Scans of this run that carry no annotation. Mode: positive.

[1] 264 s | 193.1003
mz,intensity
84.960,48
122.089,30
123.096,57
124.100,122
147.094,21
148.104,48
149.110,35
150.085,98
150.115,188
151.091,286
152.094,999
153.096,28
175.088,52
176.093,21

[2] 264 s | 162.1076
mz,intensity
70.942,18
84.960,420
86.973,10
88.952,30
98.986,14
102.969,131
103.940,9
116.948,10
116.999,13
120.077,14
120.979,41
121.084,16
130.963,14
132.078,37
133.084,68
134.091,87
135.010,12
135.099,430
136.106,417
144.078,37
145.084,58
146.090,21
148.973,26
162.109,999

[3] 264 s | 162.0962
mz,intensity
55.935,54
56.942,138
72.937,217
74.953,252
86.953,143
88.968,592
89.940,62
90.948,185
99.935,82
100.932,80
102.948,73
104.963,999
105.935,202
118.943,179
119.019,57
122.090,86
122.974,111
123.096,128
132.958,373
133.084,83
134.090,139
135.096,68
136.106,693
137.112,912
145.084,138
146.090,137
147.095,70
150.969,196

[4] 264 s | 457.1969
mz,intensity
56.965,65
178.048,85
179.054,60
192.096,54
196.058,72
197.064,43
219.075,81
220.081,61
221.090,55
222.095,40
247.070,82
248.076,123
264.073,66
265.079,652
266.085,999
267.091,302
283.090,188
284.095,315
285.102,98
321.092,75
322.098,41
411.168,106
412.175,84
438.157,117
439.164,125
440.163,58
455.183,155
457.191,260

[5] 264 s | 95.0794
mz,intensity
55.948,19
67.054,86
68.057,43
95.079,999

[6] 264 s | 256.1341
mz,intensity
84.959,89
89.046,48
112.069,44
124.091,142
125.099,90
134.089,50
135.097,137
138.083,66
150.085,999
151.091,536
152.098,45
153.094,58
162.108,146
180.117,86
196.920,77
200.917,97
204.950,44
206.097,67
208.112,291
209.121,86
214.931,79
216.913,91
224.107,74
224.918,46
225.116,88
234.925,46
241.930,44
242.929,453

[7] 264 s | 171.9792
mz,intensity
80.945,46
96.963,28
98.956,22
112.966,57
115.970,44
116.966,106
117.067,26
129.986,56
130.982,115
131.953,21
141.002,22
144.002,31
144.078,68
144.998,70
145.084,22
156.002,27
156.997,58
158.017,454
159.013,999
159.985,20

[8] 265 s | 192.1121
mz,intensity
122.090,182
123.096,26
147.098,24
148.106,186
149.111,34
150.085,999
151.091,208
173.078,27
174.085,41

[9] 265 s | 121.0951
mz,intensity
84.960,999
88.952,56
94.073,47
95.079,31
97.007,22
102.970,88
104.948,28
111.023,67

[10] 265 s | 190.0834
mz,intensity
120.076,21
121.084,146
146.093,47
147.100,181
148.073,146
149.079,999
172.072,29
173.079,40
190.083,77

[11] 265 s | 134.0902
mz,intensity
84.960,999
102.970,120
120.981,23
134.090,380

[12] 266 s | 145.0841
mz,intensity
56.965,39
83.086,24
84.960,999
98.987,125
102.970,164
116.966,22
116.997,173
117.067,56
118.074,227
119.080,76
120.980,59
130.982,84
135.008,162
145.084,624

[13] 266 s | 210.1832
mz,intensity
122.090,51
123.097,23
136.105,31
137.112,29
147.099,36
148.105,88
149.079,130
149.112,38
150.085,517
150.112,24
151.091,236
163.117,58
164.124,47
173.079,23
174.086,21
191.089,240
192.054,27
192.096,999
193.102,473
193.142,29

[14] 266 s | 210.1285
mz,intensity
122.090,34
136.107,34
147.099,29
148.104,85
149.079,120
149.110,27
150.085,524
150.112,32
151.091,213
163.118,57
164.126,33
173.081,28
191.089,268
192.096,999
192.155,22
193.101,432
210.129,31

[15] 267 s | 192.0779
mz,intensity
122.090,164
123.096,26
147.098,25
148.106,182
149.111,35
150.085,999
151.091,227
173.079,35
174.084,44

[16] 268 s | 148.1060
mz,intensity
84.960,999
88.076,33
97.008,21
102.970,173
106.991,25
111.023,69
120.980,52
121.027,22
121.083,38
125.002,56
139.016,21
148.106,223

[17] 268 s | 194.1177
mz,intensity
58.066,31
84.960,999
98.987,23
102.970,160
103.939,58
116.984,39
120.981,50
121.950,27
123.095,34
124.100,55
130.965,25
134.995,66
135.044,186
135.096,42
144.993,42
147.966,99
148.104,24
148.975,145
149.111,20
150.086,61
150.116,75
151.091,138
152.094,448
163.003,101
163.092,26
165.976,58
166.986,52
175.088,25

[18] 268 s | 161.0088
mz,intensity
80.945,113
84.959,121
88.022,98
92.950,120
96.938,363
98.959,132
103.940,87
113.019,58
114.948,269
115.014,382
115.076,79
116.965,258
118.965,122
121.950,74
127.034,166
129.031,345
130.981,136
132.959,395
132.979,192
133.026,73
133.066,82
144.999,122
146.973,234
146.994,832
147.022,103
156.999,56
159.014,999
161.010,569

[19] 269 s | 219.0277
mz,intensity
56.965,25
84.960,78
115.006,21
133.018,44
154.937,21
156.991,37
161.013,38
169.018,35
172.948,65
172.986,39
173.016,30
175.001,182
186.995,120
187.035,90
189.015,23
190.957,29
190.997,136
191.057,99
191.982,22
200.925,22
203.143,46
204.966,27
205.011,999
206.012,25
206.980,23
209.072,20
219.028,88

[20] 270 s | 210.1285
mz,intensity
122.090,38
136.106,27
147.100,22
148.106,83
149.079,120
149.112,31
150.085,468
151.091,232
163.117,39
164.124,38
191.089,270
192.096,999
193.101,456

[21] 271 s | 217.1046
mz,intensity
56.965,10
80.947,14
84.959,26
86.096,18
96.058,7
129.069,15
141.022,14
144.997,9
154.996,17
155.069,10
157.019,10
157.082,12
158.989,8
159.033,10
160.918,9
173.005,38
173.082,10
183.911,12
185.007,115
186.967,16
187.021,9
189.000,57
198.986,14
199.023,24
202.964,29
203.018,308
217.104,999

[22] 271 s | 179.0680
mz,intensity
56.942,56
72.937,173
74.952,119
84.960,288
86.954,66
90.948,335
103.938,113
104.963,413
108.958,82
116.963,105
118.943,241
119.001,58
119.018,206
121.950,77
122.974,194
132.955,304
132.997,62
136.954,207
146.971,65
146.994,100
147.020,84
147.965,117
150.968,267
151.008,60
159.013,147
160.963,52
164.948,75
179.064,999

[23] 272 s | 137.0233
mz,intensity
55.042,23
74.096,568
78.949,21
84.960,999
88.952,432
97.007,31
102.971,172
106.963,95
111.023,122
114.089,104
120.963,24
120.980,61
125.040,35

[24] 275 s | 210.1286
mz,intensity
84.959,21
122.089,36
136.106,24
145.966,42
148.105,83
149.079,129
149.111,32
150.085,472
150.969,24
151.040,31
151.091,204
163.118,51
163.975,41
164.125,44
191.089,258
192.096,999
193.102,438

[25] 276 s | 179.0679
mz,intensity
56.942,177
72.937,424
74.952,311
84.960,781
88.968,179
90.948,999
102.969,181
103.940,171
104.963,997
118.943,763
119.018,500
121.949,222
122.974,504
124.973,179
132.956,797
132.997,192
133.977,168
136.954,722
146.970,167
146.993,290
147.018,247
147.964,345
150.968,637
151.008,179
159.012,450
164.947,282
164.977,159
165.005,241

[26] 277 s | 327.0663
mz,intensity
98.984,126
174.993,30
194.997,44
213.008,999
214.011,47
327.066,897

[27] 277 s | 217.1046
mz,intensity
56.965,13
84.959,30
87.041,10
99.044,10
129.070,18
141.021,27
144.997,12
154.994,18
157.019,12
159.033,18
160.917,14
167.003,11
170.990,20
173.006,60
185.010,154
186.970,14
187.016,14
189.001,77
189.043,26
198.986,20
199.021,22
201.923,14
201.978,10
202.965,39
203.018,463
204.021,20
217.104,999

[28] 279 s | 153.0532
mz,intensity
71.952,84
72.937,28
80.993,26
84.960,251
85.963,178
86.954,54
86.964,27
90.903,78
90.948,61
95.008,45
97.007,21
99.003,107
102.970,45
103.974,36
104.963,54
106.943,31
108.959,42
111.023,44
113.019,999
122.930,33
122.974,23
123.003,75
127.035,52
140.940,70
141.013,519

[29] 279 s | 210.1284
mz,intensity
84.959,39
90.947,28
104.963,25
122.089,29
132.958,32
145.967,72
147.099,28
148.106,83
149.079,118
149.110,31
149.960,26
150.085,433
150.969,40
151.039,61
151.091,187
163.117,37
163.977,78
164.124,48
167.971,21
173.080,23
177.966,28
177.995,24
181.987,29
191.089,253
192.054,21
192.096,999
193.101,435
194.104,24

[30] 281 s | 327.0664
mz,intensity
98.984,539
174.993,154
195.000,36
213.008,999
214.013,34
223.004,20
251.001,23
327.066,778

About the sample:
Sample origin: Mus musculus
MS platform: Q Exactive HF
Material: pancreatic islets
Project: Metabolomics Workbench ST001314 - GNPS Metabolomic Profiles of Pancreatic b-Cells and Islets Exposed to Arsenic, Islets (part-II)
